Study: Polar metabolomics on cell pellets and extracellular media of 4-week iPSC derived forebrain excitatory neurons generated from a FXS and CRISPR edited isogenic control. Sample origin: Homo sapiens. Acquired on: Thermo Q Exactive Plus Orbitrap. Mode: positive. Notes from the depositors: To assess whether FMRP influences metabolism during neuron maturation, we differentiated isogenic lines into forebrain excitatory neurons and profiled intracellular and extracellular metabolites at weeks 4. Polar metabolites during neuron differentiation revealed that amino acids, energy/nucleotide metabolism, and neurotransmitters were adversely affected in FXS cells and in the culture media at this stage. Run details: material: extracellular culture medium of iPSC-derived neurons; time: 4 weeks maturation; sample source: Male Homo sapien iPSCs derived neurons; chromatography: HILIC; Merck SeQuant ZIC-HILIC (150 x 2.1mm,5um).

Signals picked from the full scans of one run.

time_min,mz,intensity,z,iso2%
5.17,172.133,1.9e5,-,-
5.17,284.197,1.9e5,-,-
5.17,150.055,1.8e5,-,-
5.17,143.082,1.6e5,-,-
5.17,112.112,1.2e5,-,-
5.17,168.066,1.2e5,-,-
5.17,124.112,9.0e4,-,-
5.17,134.118,8.4e4,-,-
5.17,140.107,6.8e4,-,-
5.17,117.066,6.5e4,-,-
5.17,286.310,5.7e4,-,-
5.19,258.108,5.5e5,-,-
5.19,120.102,1.8e5,-,-
5.19,193.095,1.1e5,-,-
5.19,155.154,9.8e4,-,-
5.19,160.097,8.9e4,-,-
5.19,198.128,7.8e4,-,-
5.19,329.142,7.8e4,-,-
5.19,138.103,7.1e4,-,-
5.19,101.060,6.0e4,-,-
5.19,104.037,5.9e4,-,-
5.19,245.149,5.9e4,-,-
5.19,269.080,5.3e4,-,-
5.22,217.155,5.9e5,-,-
5.22,176.066,5.4e5,-,-
5.22,133.099,2.7e5,-,-
5.22,280.090,1.9e5,-,-
5.22,79.022,1.7e5,-,-
5.22,107.967,1.6e5,-,-
5.22,153.066,5.5e4,-,-
5.24,267.173,4.3e5,1,-
5.24,120.045,3.4e5,-,-
5.24,231.074,3.2e5,-,-
5.24,75.100,3.1e5,-,-
5.24,370.233,1.9e5,-,-
5.24,163.087,1.8e5,-,-
5.24,87.094,1.6e5,-,-
5.24,174.055,1.5e5,-,-
5.24,175.087,1.4e5,-,-
5.24,149.082,1.3e5,-,-
5.24,170.118,1.1e5,-,-
5.24,232.118,1.1e5,-,-
5.24,228.196,8.4e4,-,-
5.24,150.103,6.9e4,-,-
5.27,146.060,6.4e5,-,-
5.27,73.077,5.6e5,-,-
5.27,353.210,4.7e5,1,-
5.27,86.094,3.4e5,-,-
5.27,139.018,2.4e5,-,-
5.27,298.154,2.2e5,-,-
5.27,88.113,1.9e5,-,-
5.27,174.132,1.7e5,-,-
5.27,260.072,1.5e5,-,-
5.27,130.123,1.5e5,-,-
5.27,213.123,1.4e5,-,-
5.27,86.101,1.1e5,-,-
5.27,210.079,1.1e5,-,-
5.27,112.095,1.1e5,-,-
5.27,514.312,1.0e5,-,-
5.27,143.118,8.8e4,-,-
5.27,123.092,8.6e4,-,-
5.27,177.113,7.1e4,-,-
5.27,84.064,6.6e4,-,-
5.27,157.080,6.6e4,-,-
5.29,92.111,6.4e5,-,-
5.29,297.159,5.9e5,-,-
5.29,235.075,5.1e5,-,-
5.29,146.165,4.1e5,-,-
5.29,472.176,3.8e5,-,-
5.29,521.170,3.2e5,-,-
5.29,203.082,2.9e5,-,-
5.29,190.107,2.8e5,-,-
5.29,144.102,2.3e5,-,-
5.29,195.123,2.1e5,-,-
5.29,127.123,1.6e5,-,-
5.29,132.053,1.4e5,-,-
5.29,163.133,1.1e5,-,-
5.29,86.091,9.6e4,-,-
5.29,383.217,7.0e4,-,-
5.31,447.190,6.5e5,-,-
5.31,759.267,6.1e5,-,-
5.31,263.084,3.9e5,-,-
5.31,279.060,3.1e5,-,-
5.31,720.295,2.3e5,-,-
5.31,327.206,2.0e5,-,-
5.31,132.110,1.7e5,-,-
5.31,278.248,1.3e5,-,-
5.31,128.107,7.5e4,-,-
5.34,501.182,4.0e5,-,-
5.34,404.185,3.3e5,-,-
5.34,117.074,1.8e5,-,-
5.36,180.077,4.2e5,-,-
5.36,199.084,3.9e5,-,-
5.36,342.169,3.5e5,-,-
5.38,132.108,5.0e5,-,-
5.38,202.180,2.8e5,-,-
5.41,76.076,3.4e5,-,-
5.41,102.092,2.5e5,-,-
5.46,240.122,6.8e5,-,-
5.46,243.106,6.8e5,-,-
5.46,239.172,6.5e5,-,-
5.46,79.478,5.0e5,-,-
5.46,125.071,4.1e5,-,-
5.50,70.066,3.3e5,-,-
5.53,119.300,5.8e5,-,-
5.53,481.196,4.7e5,-,-
5.53,237.319,4.5e5,-,-
5.55,82.066,3.6e5,-,-
5.55,70.066,3.5e5,-,-
5.57,74.061,7.0e5,-,-
5.57,132.118,6.9e5,-,-
5.57,158.118,4.7e5,-,-
5.57,106.087,3.6e5,-,-
5.57,195.080,3.2e5,-,-
5.60,256.132,5.5e5,-,-
5.62,79.042,7.0e5,-,-
5.62,132.151,6.2e5,-,-
5.62,132.052,4.8e5,-,-
5.62,955.401,4.7e5,-,-
5.62,115.076,4.0e5,-,-
5.64,132.114,5.8e5,-,-
5.64,86.088,3.5e5,-,-
5.64,70.074,2.9e5,-,-
5.67,132.053,4.6e5,-,-
5.67,86.071,3.8e5,-,-
5.71,188.078,5.0e5,-,-
5.71,92.037,4.9e5,-,-
5.71,353.210,4.8e5,-,-
5.71,977.382,2.8e5,-,-
5.71,142.065,2.6e5,-,-
5.74,87.027,6.9e5,-,-
5.74,160.095,4.9e5,-,-
5.74,189.067,4.4e5,-,-
5.74,239.065,3.3e5,-,-
5.74,194.085,2.9e5,-,-
5.74,85.029,1.5e5,-,-
5.76,138.049,5.7e5,-,-
5.76,678.290,4.1e5,2,-
5.76,248.149,3.3e5,-,-
5.76,409.211,2.8e5,-,-
5.76,143.082,2.7e5,-,-
5.76,134.031,2.7e5,-,-
5.76,157.134,2.2e5,-,-
5.76,372.319,2.1e5,-,-
5.76,200.165,2.1e5,-,-
5.76,81.920,1.8e5,-,-
5.76,134.118,1.5e5,-,-
5.78,206.095,5.9e5,-,-
5.78,143.073,4.6e5,-,-
5.78,117.057,4.3e5,-,-
5.78,246.124,3.2e5,-,-
5.78,164.092,3.2e5,-,-
5.78,126.055,2.3e5,-,-
5.78,174.128,1.9e5,-,-
5.81,130.065,6.5e5,-,-
5.81,759.267,4.7e5,1,-
5.81,91.055,3.3e5,-,-
5.81,298.154,3.2e5,-,-
5.81,231.113,1.9e5,-,-
5.81,155.118,1.9e5,-,-
5.81,154.072,1.8e5,-,-
5.81,354.079,1.6e5,-,-
5.81,103.055,1.3e5,-,-
5.83,521.170,5.6e5,-,-
5.83,426.205,4.4e5,-,-
5.83,160.076,4.0e5,-,-
5.83,98.097,3.6e5,-,-
5.83,244.129,2.7e5,-,-
5.83,781.248,2.2e5,-,-
5.83,115.054,2.2e5,-,-
5.83,117.103,1.9e5,-,-
5.83,214.099,1.6e5,-,-
5.83,227.175,1.6e5,-,-
5.83,131.086,1.6e5,-,-
5.83,205.078,1.5e5,-,-
5.83,205.117,1.4e5,-,-
5.83,75.056,1.2e5,-,-
5.83,103.087,1.0e5,-,-
5.85,128.071,6.2e5,-,-
5.85,227.079,5.6e5,-,-
5.85,472.176,4.8e5,1,-
5.85,131.163,4.6e5,-,-
5.85,239.139,3.1e5,-,-
5.85,470.143,2.8e5,-,-
5.85,195.123,2.7e5,-,-
5.85,418.112,2.6e5,-,-
5.85,409.187,2.4e5,-,-
5.85,99.092,1.7e5,-,-
5.85,187.116,1.4e5,-,-
5.85,124.059,1.3e5,-,-
5.85,170.118,1.2e5,-,-
5.85,149.060,1.1e5,-,-
5.85,90.055,1.1e5,-,-
5.85,168.066,1.0e5,-,-
5.85,465.164,9.4e4,-,-
5.85,175.087,8.6e4,-,-
5.85,165.102,8.4e4,-,-
5.88,543.151,2.9e5,-,-
5.88,190.107,2.7e5,-,-
5.88,243.053,1.8e5,-,-
